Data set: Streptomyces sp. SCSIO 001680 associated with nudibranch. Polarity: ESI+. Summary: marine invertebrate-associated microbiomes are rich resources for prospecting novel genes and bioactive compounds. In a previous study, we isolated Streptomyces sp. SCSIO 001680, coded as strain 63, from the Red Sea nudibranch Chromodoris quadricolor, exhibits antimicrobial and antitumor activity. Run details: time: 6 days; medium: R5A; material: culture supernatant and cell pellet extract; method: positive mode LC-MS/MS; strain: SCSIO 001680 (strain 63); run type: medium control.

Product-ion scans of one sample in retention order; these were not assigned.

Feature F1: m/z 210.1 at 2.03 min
strong [> 20 %] at m/z 210.1.
weak [≤ 20 %] at m/z 70.2, 98.1, 123.1.

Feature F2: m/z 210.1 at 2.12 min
strong [> 20 %] at m/z 210.1.
weak [≤ 20 %] at m/z 70.2, 100.2, 123.1, 154.1.

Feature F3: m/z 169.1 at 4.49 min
strong [> 20 %] at m/z 169.1.
weak [≤ 20 %] at m/z 115.1, 142.1.

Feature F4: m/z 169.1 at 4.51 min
strong [> 20 %] at m/z 169.1.
weak [≤ 20 %] at m/z 115.1, 142.1.

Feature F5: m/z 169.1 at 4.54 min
strong [> 20 %] at m/z 169.1.
weak [≤ 20 %] at m/z 115.1, 142.1.

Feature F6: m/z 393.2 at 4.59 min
strong [> 20 %] at m/z 273.2, 393.2.
weak [≤ 20 %] at m/z 70.2, 86.2, 128.2.

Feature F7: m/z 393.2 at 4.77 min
strong [> 20 %] at m/z 86.2, 114.2, 128.2, 273.2.
weak [≤ 20 %] at m/z 72.2, 132.2, 216.2, 393.2.

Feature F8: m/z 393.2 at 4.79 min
strong [> 20 %] at m/z 86.2, 114.2, 128.2, 231.2, 273.2.
weak [≤ 20 %] at m/z 72.2, 150.1, 174.2, 216.2, 393.2.

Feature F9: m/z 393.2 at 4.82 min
strong [> 20 %] at m/z 86.2, 114.2, 128.2, 231.2, 273.2, 393.2.
weak [≤ 20 %] at m/z 72.2, 216.2, 230.2, 309.2.

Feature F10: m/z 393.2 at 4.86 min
strong [> 20 %] at m/z 72.2, 114.2, 128.2, 231.2, 273.2, 393.2.
weak [≤ 20 %] at m/z 86.2, 150.1, 216.2.

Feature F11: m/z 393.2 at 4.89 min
strong [> 20 %] at m/z 86.2, 114.2, 231.2, 273.2.
weak [≤ 20 %] at m/z 72.2, 128.2, 150.1, 174.2, 393.2.

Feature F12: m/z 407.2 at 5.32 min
strong [> 20 %] at m/z 86.2, 128.2, 245.2, 287.2.
weak [≤ 20 %] at m/z 174.2, 407.2.
